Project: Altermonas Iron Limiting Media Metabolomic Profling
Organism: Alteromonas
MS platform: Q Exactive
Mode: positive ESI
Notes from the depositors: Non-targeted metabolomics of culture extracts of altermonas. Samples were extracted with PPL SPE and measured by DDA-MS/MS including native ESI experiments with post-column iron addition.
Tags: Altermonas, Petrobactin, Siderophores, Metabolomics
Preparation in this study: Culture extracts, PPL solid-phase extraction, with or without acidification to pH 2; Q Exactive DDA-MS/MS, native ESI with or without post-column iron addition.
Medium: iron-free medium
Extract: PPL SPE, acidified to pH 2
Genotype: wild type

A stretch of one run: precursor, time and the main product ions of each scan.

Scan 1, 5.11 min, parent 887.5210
194.081: 100 | 438.187: 48 | 282.181: 26 | 887.512: 23 | 137.023: 19 | 265.155: 9 | 211.108: 4 | 285.145: 3 | 302.172: 3 | 869.497: 3 | 366.202: 3 | 396.176: 3 | 86.097: 2 | 324.192: 2.

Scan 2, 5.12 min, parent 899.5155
194.081: 100 | 438.188: 44 | 282.182: 22 | 899.513: 22 | 137.024: 16 | 265.155: 10 | 302.171: 5 | 211.108: 4 | 324.191: 3 | 396.177: 3 | 881.500: 3 | 285.145: 2 | 366.203: 2 | 462.333: 2.

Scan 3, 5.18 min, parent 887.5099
194.082: 100 | 438.188: 43 | 887.517: 25 | 207.099: 22 | 177.088: 20 | 282.182: 19 | 283.152: 18 | 137.023: 17 | 265.155: 8 | 315.177: 5 | 285.182: 5 | 211.108: 4 | 302.172: 4 | 444.269: 4 | 869.496: 4 | 285.146: 3 | 195.101: 3 | 421.159: 3 | 438.131: 3 | 366.201: 3 | 165.089: 3 | 86.097: 2 | 163.073: 2 | 84.081: 2 | 120.082: 2.

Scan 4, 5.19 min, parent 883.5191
194.081: 100 | 883.518: 66 | 137.024: 34 | 747.501: 8 | 240.232: 6 | 690.437: 3 | 565.335: 3 | 178.086: 3 | 324.193: 3 | 360.156: 3 | 611.485: 2 | 429.321: 2.

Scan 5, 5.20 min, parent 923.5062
486.331: 100 | 642.337: 87 | 304.163: 65 | 923.514: 54 | 460.170: 33 | 570.352: 31 | 528.340: 15 | 624.323: 11 | 168.147: 10 | 350.314: 8 | 596.327: 8 | 194.081: 7 | 324.153: 7 | 486.260: 5 | 86.097: 5 | 905.492: 5 | 307.666: 5 | 642.236: 5 | 346.172: 4 | 129.102: 4 | 264.132: 3 | 917.822: 3 | 92.045: 3 | 646.732: 3 | 265.096: 3 | 85.995: 3 | 85.974: 3 | 216.918: 3.

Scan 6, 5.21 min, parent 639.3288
639.330: 100 | 337.160: 96 | 369.186: 40 | 293.133: 36 | 137.024: 8 | 194.082: 8 | 177.089: 7 | 311.195: 7 | 312.201: 5 | 165.089: 5 | 383.261: 5 | 249.108: 4 | 86.097: 4 | 413.213: 4 | 261.108: 3 | 374.746: 3 | 152.108: 3 | 461.730: 3 | 360.184: 2 | 607.309: 2 | 295.151: 2 | 575.277: 2 | 325.159: 2 | 207.099: 2 | 470.244: 2.

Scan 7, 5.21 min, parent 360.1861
194.081: 100 | 137.024: 76 | 360.186: 33 | 86.097: 25 | 203.118: 22 | 217.134: 14 | 165.091: 13 | 282.182: 11 | 177.089: 10 | 178.092: 9 | 151.076: 8 | 184.134: 7 | 302.171: 6 | 208.103: 6 | 132.102: 5 | 265.155: 5 | 319.164: 5 | 195.085: 5 | 311.198: 4 | 156.138: 4 | 292.176: 4 | 247.106: 4 | 285.145: 3 | 138.027: 3 | 211.097: 3 | 146.165: 3 | 207.099: 3 | 247.059: 3 | 198.149: 3 | 118.087: 3 | 324.187: 3 | 134.060: 2 | 154.084: 2.

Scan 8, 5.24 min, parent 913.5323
194.081: 100 | 438.187: 43 | 282.182: 23 | 913.529: 20 | 137.023: 18 | 265.155: 10 | 302.171: 5 | 211.108: 5 | 324.193: 3 | 476.349: 2 | 366.202: 2 | 895.516: 2 | 396.177: 2 | 285.146: 2 | 252.233: 2.

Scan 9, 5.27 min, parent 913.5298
194.081: 100 | 438.188: 46 | 282.182: 22 | 913.529: 20 | 137.023: 18 | 265.155: 11 | 211.108: 4 | 324.193: 4 | 302.170: 3 | 285.144: 3 | 396.178: 2 | 895.522: 2 | 252.232: 2 | 366.204: 2 | 476.349: 2.

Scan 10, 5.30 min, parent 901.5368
194.081: 100 | 438.188: 41 | 282.181: 23 | 901.528: 23 | 137.023: 18 | 265.155: 9 | 211.108: 5 | 324.192: 3 | 302.171: 3 | 396.177: 3 | 883.521: 2 | 366.204: 2 | 285.144: 2.

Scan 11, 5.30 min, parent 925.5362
194.081: 100 | 438.188: 41 | 282.181: 21 | 137.024: 20 | 925.530: 16 | 265.155: 9 | 211.108: 4 | 302.170: 4 | 324.192: 3 | 264.232: 2 | 285.145: 2 | 907.512: 2 | 488.350: 2.

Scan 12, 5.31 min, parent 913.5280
194.082: 100 | 438.188: 41 | 282.182: 23 | 913.528: 20 | 137.024: 16 | 265.155: 9 | 302.172: 4 | 211.107: 3 | 476.348: 3 | 324.192: 3 | 895.509: 2 | 285.145: 2 | 396.176: 2 | 412.285: 2.

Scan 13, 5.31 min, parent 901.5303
194.081: 100 | 438.188: 45 | 282.182: 24 | 901.528: 21 | 137.023: 18 | 265.155: 9 | 302.172: 4 | 211.108: 4 | 285.145: 3 | 883.514: 3 | 324.192: 3 | 396.178: 2 | 366.203: 2.

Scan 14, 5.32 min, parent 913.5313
194.081: 100 | 438.188: 45 | 282.182: 20 | 137.023: 19 | 913.530: 18 | 265.155: 11 | 211.108: 4 | 302.171: 4 | 412.285: 3 | 324.191: 3 | 285.145: 3 | 488.294: 3 | 895.512: 3 | 396.176: 2 | 337.254: 2.

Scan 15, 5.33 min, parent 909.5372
194.081: 100 | 909.534: 53 | 137.024: 38 | 773.516: 7 | 266.249: 5 | 285.183: 3 | 412.288: 3 | 716.463: 3 | 565.337: 2 | 360.157: 2 | 306.183: 2 | 444.273: 2.

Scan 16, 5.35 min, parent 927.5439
194.081: 100 | 438.187: 41 | 282.181: 22 | 137.023: 18 | 927.544: 16 | 265.155: 10 | 211.108: 4 | 302.171: 4 | 324.192: 3 | 285.145: 3 | 396.177: 2 | 366.202: 2 | 909.532: 2.

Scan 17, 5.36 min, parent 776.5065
412.285: 100 | 337.253: 50 | 430.295: 38 | 319.242: 25 | 209.133: 14 | 227.143: 11 | 158.081: 9 | 76.040: 8 | 448.306: 8 | 213.164: 8 | 199.148: 6 | 227.178: 5 | 159.117: 4 | 211.148: 4 | 225.164: 3 | 466.317: 3 | 241.195: 3 | 223.148: 3 | 295.242: 3 | 145.101: 2 | 107.086: 2 | 185.133: 2 | 241.159: 2 | 147.117: 2 | 293.226: 2 | 237.164: 2.

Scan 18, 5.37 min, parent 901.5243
194.081: 100 | 438.188: 44 | 282.181: 23 | 901.528: 21 | 137.024: 21 | 265.155: 9 | 883.519: 3 | 120.081: 3 | 302.171: 3 | 211.108: 3 | 324.194: 3 | 396.177: 3 | 488.300: 3 | 86.097: 3 | 285.145: 2 | 366.205: 2 | 279.172: 2.

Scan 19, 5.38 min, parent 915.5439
194.081: 100 | 438.187: 43 | 282.181: 25 | 915.544: 20 | 137.023: 18 | 265.155: 9 | 302.171: 4 | 211.108: 4 | 324.192: 3 | 285.145: 3 | 396.177: 3 | 897.531: 2 | 366.203: 2.

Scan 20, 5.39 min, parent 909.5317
194.081: 100 | 909.534: 60 | 137.024: 26 | 266.249: 7 | 773.517: 6 | 324.194: 5 | 360.156: 5 | 716.465: 3 | 429.320: 3 | 412.289: 3 | 188.176: 3 | 285.182: 3 | 444.215: 3 | 565.335: 2 | 171.149: 2 | 637.505: 2 | 547.326: 2 | 756.489: 2.

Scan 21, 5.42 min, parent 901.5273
194.081: 100 | 438.187: 46 | 901.527: 23 | 282.181: 22 | 137.024: 17 | 265.155: 10 | 211.109: 4 | 302.172: 3 | 324.193: 3 | 195.085: 3 | 396.177: 3 | 883.515: 2 | 86.097: 2 | 366.205: 2 | 285.146: 2.

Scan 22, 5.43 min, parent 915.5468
194.081: 100 | 438.187: 45 | 282.181: 24 | 915.544: 20 | 137.023: 18 | 265.155: 9 | 211.108: 4 | 302.172: 4 | 324.192: 3 | 366.203: 3 | 285.145: 2 | 396.176: 2 | 254.248: 2.

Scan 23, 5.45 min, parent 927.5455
194.081: 100 | 438.187: 44 | 282.181: 21 | 927.545: 18 | 137.023: 18 | 265.155: 9 | 211.108: 4 | 302.171: 4 | 324.192: 3 | 396.176: 3 | 366.202: 3 | 285.145: 3 | 266.248: 2.

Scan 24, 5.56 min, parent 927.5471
194.081: 100 | 438.188: 42 | 282.181: 21 | 137.023: 17 | 927.545: 17 | 265.155: 10 | 302.171: 4 | 211.108: 4 | 285.145: 3 | 324.192: 3 | 396.177: 2 | 490.364: 2 | 366.204: 2.

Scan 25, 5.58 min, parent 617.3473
177.089: 100 | 207.099: 91 | 283.152: 58 | 163.073: 48 | 239.125: 42 | 195.099: 23 | 253.141: 18 | 165.089: 17 | 301.163: 12 | 237.110: 10 | 269.136: 9 | 223.131: 8 | 271.151: 8 | 209.114: 7 | 211.146: 5 | 313.163: 5 | 315.178: 5 | 225.109: 4.

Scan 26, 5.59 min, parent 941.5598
194.081: 100 | 438.187: 44 | 282.181: 23 | 137.023: 19 | 941.560: 17 | 265.155: 10 | 302.171: 4 | 211.108: 3 | 324.192: 3 | 285.145: 3 | 396.177: 2 | 366.203: 2 | 923.552: 2 | 280.264: 2.

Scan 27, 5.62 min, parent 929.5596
194.081: 100 | 438.187: 39 | 282.181: 21 | 137.023: 18 | 929.560: 16 | 265.155: 9 | 211.108: 4 | 302.171: 4 | 324.191: 3 | 285.144: 2 | 366.202: 2.

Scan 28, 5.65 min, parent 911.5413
194.081: 100 | 911.549: 57 | 137.024: 26 | 268.264: 7 | 775.531: 6 | 86.097: 4 | 422.189: 4 | 324.194: 4 | 84.082: 4 | 178.086: 4 | 718.467: 3 | 381.370: 3 | 129.103: 3 | 599.185: 2 | 547.330: 2 | 429.316: 2 | 360.156: 2.

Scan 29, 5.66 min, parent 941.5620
194.081: 100 | 438.187: 44 | 282.181: 21 | 137.023: 19 | 941.560: 17 | 265.155: 10 | 211.108: 5 | 302.171: 4 | 324.192: 3 | 396.176: 3 | 285.145: 3 | 366.202: 2.

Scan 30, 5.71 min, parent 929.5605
194.081: 100 | 438.187: 44 | 282.181: 23 | 929.560: 19 | 137.023: 19 | 265.155: 10 | 302.171: 5 | 211.108: 4 | 324.192: 3 | 396.177: 3 | 285.145: 2 | 366.202: 2 | 911.549: 2.

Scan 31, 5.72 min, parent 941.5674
194.082: 100 | 438.188: 43 | 282.182: 22 | 137.024: 20 | 941.562: 15 | 265.155: 8 | 211.108: 5 | 302.170: 5 | 285.145: 3 | 923.540: 3 | 324.193: 3 | 366.201: 2 | 396.174: 2 | 280.264: 2.

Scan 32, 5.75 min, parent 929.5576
194.081: 100 | 438.188: 40 | 282.181: 22 | 929.558: 18 | 137.023: 16 | 265.155: 9 | 302.171: 4 | 211.109: 3 | 285.143: 3 | 324.191: 3 | 396.178: 2 | 911.541: 2.

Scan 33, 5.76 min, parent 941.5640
194.081: 100 | 438.187: 43 | 282.181: 24 | 941.560: 17 | 137.023: 15 | 265.154: 8 | 211.108: 3 | 396.175: 3 | 324.192: 3 | 285.145: 3 | 302.173: 3 | 923.544: 3.

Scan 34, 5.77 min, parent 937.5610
194.082: 100 | 937.566: 49 | 137.023: 33 | 294.280: 8 | 801.553: 5 | 324.194: 4 | 360.157: 4 | 188.177: 3 | 429.320: 3 | 744.497: 3 | 378.168: 3 | 547.327: 2 | 665.535: 2 | 306.182: 2.

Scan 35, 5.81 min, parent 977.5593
540.378: 100 | 696.384: 87 | 304.163: 75 | 977.558: 56 | 460.168: 36 | 624.398: 26 | 582.386: 17 | 168.147: 15 | 678.371: 15 | 404.362: 8 | 324.154: 8 | 696.273: 6 | 194.081: 6 | 264.134: 5 | 346.175: 5 | 159.006: 5 | 959.549: 5 | 262.152: 5 | 650.377: 4 | 148.922: 4 | 463.897: 4 | 306.142: 4 | 598.045: 4 | 84.081: 4 | 86.097: 4 | 86.065: 3 | 300.697: 3.

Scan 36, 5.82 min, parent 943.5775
194.082: 100 | 438.188: 42 | 282.182: 23 | 943.576: 19 | 137.024: 17 | 265.155: 10 | 211.108: 4 | 302.172: 3 | 285.144: 3 | 396.177: 2 | 366.203: 2.

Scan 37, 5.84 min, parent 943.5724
194.081: 100 | 438.188: 46 | 282.182: 21 | 943.577: 18 | 137.024: 17 | 265.155: 10 | 302.171: 4 | 211.108: 3 | 285.145: 3 | 324.192: 3 | 396.177: 2 | 366.202: 2.

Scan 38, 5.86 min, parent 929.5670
194.082: 100 | 438.188: 45 | 282.182: 26 | 929.560: 21 | 137.024: 18 | 265.155: 9 | 302.171: 3 | 396.177: 3 | 911.524: 3 | 195.084: 3 | 86.097: 3 | 462.261: 3 | 76.902: 3 | 184.114: 3 | 268.267: 3 | 285.145: 2 | 523.007: 2 | 129.102: 2 | 244.134: 2 | 675.370: 2 | 162.079: 2 | 178.088: 2 | 161.159: 2.

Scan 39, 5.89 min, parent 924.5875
462.268: 100 | 337.253: 39 | 480.278: 27 | 319.242: 18 | 126.022: 17 | 498.288: 12 | 209.133: 10 | 227.143: 10 | 208.064: 7 | 213.164: 5 | 199.148: 4 | 227.178: 4 | 159.117: 3 | 241.195: 3.

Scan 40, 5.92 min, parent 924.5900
462.268: 100 | 337.253: 37 | 480.278: 27 | 319.242: 16 | 126.022: 16 | 498.289: 12 | 227.143: 10 | 209.133: 10 | 208.064: 7 | 213.164: 5 | 227.179: 4 | 199.148: 3 | 241.195: 3 | 159.117: 3 | 225.164: 2 | 516.301: 2.
